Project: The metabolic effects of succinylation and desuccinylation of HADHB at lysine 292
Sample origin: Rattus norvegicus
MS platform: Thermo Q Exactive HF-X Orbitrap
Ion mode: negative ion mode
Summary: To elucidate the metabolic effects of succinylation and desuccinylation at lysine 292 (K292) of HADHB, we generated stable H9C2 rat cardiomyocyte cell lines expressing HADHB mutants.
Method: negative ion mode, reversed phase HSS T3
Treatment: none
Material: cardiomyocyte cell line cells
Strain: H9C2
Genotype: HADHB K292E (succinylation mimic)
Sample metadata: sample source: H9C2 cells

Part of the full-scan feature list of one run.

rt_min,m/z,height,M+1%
4.74,211.133,2.2e6,19
4.74,339.144,1.0e6,-
4.74,256.994,7.7e5,-
4.74,271.154,6.0e5,-
4.74,273.134,5.1e5,-
4.74,93.033,5.1e5,-
4.74,188.101,4.6e5,-
4.74,366.101,4.4e5,-
4.74,427.023,4.0e5,-
4.74,215.092,3.8e5,-
4.74,126.018,3.7e5,-
4.75,169.049,7.3e5,-
4.75,229.143,6.9e5,-
4.75,285.170,5.0e5,-
4.77,88.039,5.1e6,-
4.77,232.974,2.7e6,-
4.77,277.108,1.9e6,-
4.77,180.029,1.8e6,-
4.77,162.838,9.8e5,-
4.77,529.949,4.9e5,-
4.77,96.976,4.6e5,-
4.77,239.090,4.6e5,-
4.77,231.978,4.5e5,-
4.78,159.029,7.6e5,-
4.78,99.044,7.2e5,-
4.78,83.035,4.3e5,-
4.79,340.122,3.4e6,18
4.79,187.134,3.1e6,-
4.79,241.216,1.6e6,-
4.79,281.139,1.0e6,-
4.79,342.148,6.6e5,-
4.79,460.211,5.6e5,-
4.79,243.160,5.4e5,-
4.79,119.946,5.0e5,-
4.79,181.009,4.9e5,-
4.79,237.133,4.0e5,-
4.80,279.124,1.1e6,-
4.80,163.075,9.0e5,-
4.80,524.929,8.3e5,-
4.80,236.095,7.4e5,-
4.80,301.201,6.9e5,-
4.80,201.957,6.4e5,-
4.80,198.040,4.9e5,-
4.80,165.055,3.9e5,-
4.81,264.136,1.7e6,-
4.81,492.124,1.2e6,-
4.81,272.187,1.1e6,-
4.81,310.163,8.0e5,-
4.81,318.590,6.7e5,-
4.81,207.104,4.5e5,-
4.81,548.957,4.5e5,-
4.81,143.020,4.1e5,-
4.83,217.002,4.2e6,-
4.83,285.034,3.5e6,17
4.83,193.090,1.9e6,-
4.83,250.144,1.1e6,-
4.83,300.182,9.7e5,-
4.83,223.082,7.1e5,-
4.83,260.104,6.8e5,-
4.83,529.942,4.1e5,-
4.83,283.155,4.0e5,-
4.84,282.966,1.2e6,-
4.84,261.961,7.0e5,-
4.84,259.010,6.8e5,-
4.84,174.946,6.1e5,-
4.84,257.239,5.2e5,-
4.84,156.029,4.4e5,-
4.85,193.099,1.8e6,-
4.85,365.117,1.6e6,-
4.85,299.095,7.2e5,-
4.85,98.955,5.4e5,-
4.85,259.155,5.3e5,-
4.85,143.990,4.7e5,-
4.85,271.939,4.6e5,-
4.85,108.901,4.6e5,-
4.87,92.927,2.9e6,-
4.87,302.106,1.5e6,-
4.87,284.134,7.8e5,-
4.87,300.106,6.2e5,-
4.87,108.044,5.7e5,-
4.87,101.019,5.3e5,-
4.87,139.022,4.7e5,-
4.87,558.901,4.1e5,-
4.88,124.132,5.1e6,-
4.88,154.091,2.4e6,-
4.88,270.171,1.9e6,-
4.88,186.166,1.4e6,-
4.88,207.068,7.7e5,-
4.88,127.153,5.2e5,-
4.88,403.555,4.4e5,-
4.88,131.090,4.2e5,-
4.89,96.964,9.6e5,-
4.90,278.143,2.9e6,-
4.90,166.013,1.8e6,-
4.90,269.249,1.0e6,-
4.90,434.130,9.1e5,-
4.90,212.910,6.1e5,-
4.90,158.126,6.1e5,-
4.90,361.042,5.9e5,-
4.90,339.144,5.2e5,-
4.90,269.176,5.0e5,-
4.90,139.112,4.8e5,-
4.90,229.049,4.6e5,-
4.90,181.086,4.4e5,-
4.91,213.112,2.2e6,-
4.91,142.019,1.6e6,-
4.91,273.474,8.7e5,-
4.91,172.142,8.3e5,-
4.91,356.126,4.3e5,-
4.93,246.170,1.6e6,-
4.93,274.202,1.5e6,-
4.93,197.081,6.6e5,-
4.93,123.008,5.9e5,-
4.93,97.028,5.7e5,-
4.93,230.122,5.7e5,-
4.93,139.039,4.8e5,-
4.93,254.959,4.4e5,-
4.93,251.092,4.4e5,-
4.93,427.024,4.3e5,-
4.93,143.020,4.0e5,-
4.94,556.230,3.1e6,22
4.94,298.166,1.2e6,-
4.94,191.055,6.2e5,-
4.94,247.097,5.5e5,-
4.94,110.024,4.4e5,-
4.94,112.989,3.8e5,-
4.95,283.137,1.1e6,-
4.95,163.092,9.1e5,-
4.95,351.112,7.4e5,-
4.95,235.100,4.2e5,-
4.95,170.045,4.1e5,-
4.95,91.027,4.0e5,-
4.96,133.050,6.0e5,-
4.96,178.086,5.9e5,-
4.98,171.027,1.2e6,-
4.98,211.096,1.1e6,-
4.98,167.071,9.9e5,-
4.98,330.174,5.8e5,-
4.98,125.059,4.8e5,-
4.98,207.102,3.9e5,-
4.99,334.575,6.9e5,-
5.00,279.121,1.4e6,-
5.00,208.930,6.3e5,-
5.00,231.123,5.9e5,-
5.00,318.135,4.6e5,-
5.00,109.028,4.5e5,-
5.00,359.166,3.9e5,-
5.00,245.139,3.9e5,-
5.01,125.096,4.1e6,-
5.01,261.026,4.3e5,-
5.01,183.065,4.1e5,-
5.01,344.978,3.7e5,-
5.03,269.088,1.5e6,-
5.03,243.124,1.0e6,-
5.03,209.066,5.8e5,-
5.03,167.107,4.6e5,-
5.03,271.154,4.3e5,-
5.04,152.034,5.3e6,-
5.04,240.160,2.0e6,-
5.04,158.060,8.3e5,-
5.04,83.024,5.9e5,-
5.05,294.480,1.3e6,-
5.05,586.241,1.1e6,-
5.05,155.107,4.0e5,-
5.06,160.052,2.5e6,-
5.06,148.015,1.8e6,-
5.06,192.944,1.3e6,-
5.06,257.058,1.2e6,-
5.06,357.222,1.0e6,-
5.06,237.111,8.8e5,-
5.06,818.585,8.5e5,-
5.06,151.050,7.7e5,-
5.06,267.123,6.2e5,-
5.06,111.044,5.5e5,-
5.06,178.026,4.8e5,-
5.06,159.044,4.6e5,-
5.06,153.054,4.3e5,-
5.06,316.978,4.2e5,-
5.06,359.244,3.8e5,-
5.08,195.102,2.6e6,15
5.08,227.128,2.6e6,15
5.08,127.075,2.3e6,-
5.08,287.150,1.5e6,-
5.08,193.050,1.1e6,-
5.08,191.071,5.8e5,-
5.08,175.039,5.6e5,-
5.08,262.672,5.0e5,-
5.08,529.948,4.9e5,-
5.08,239.090,4.4e5,-
5.08,233.094,4.1e5,-
5.09,181.973,1.3e6,-
5.09,153.128,8.0e5,-
5.09,285.170,4.5e5,-
5.09,184.061,4.1e5,-
5.09,280.982,4.0e5,-
5.09,309.101,3.9e5,-
5.10,164.017,1.9e6,-
5.10,377.036,1.0e6,-
5.10,301.069,9.1e5,-
5.10,201.024,8.9e5,-
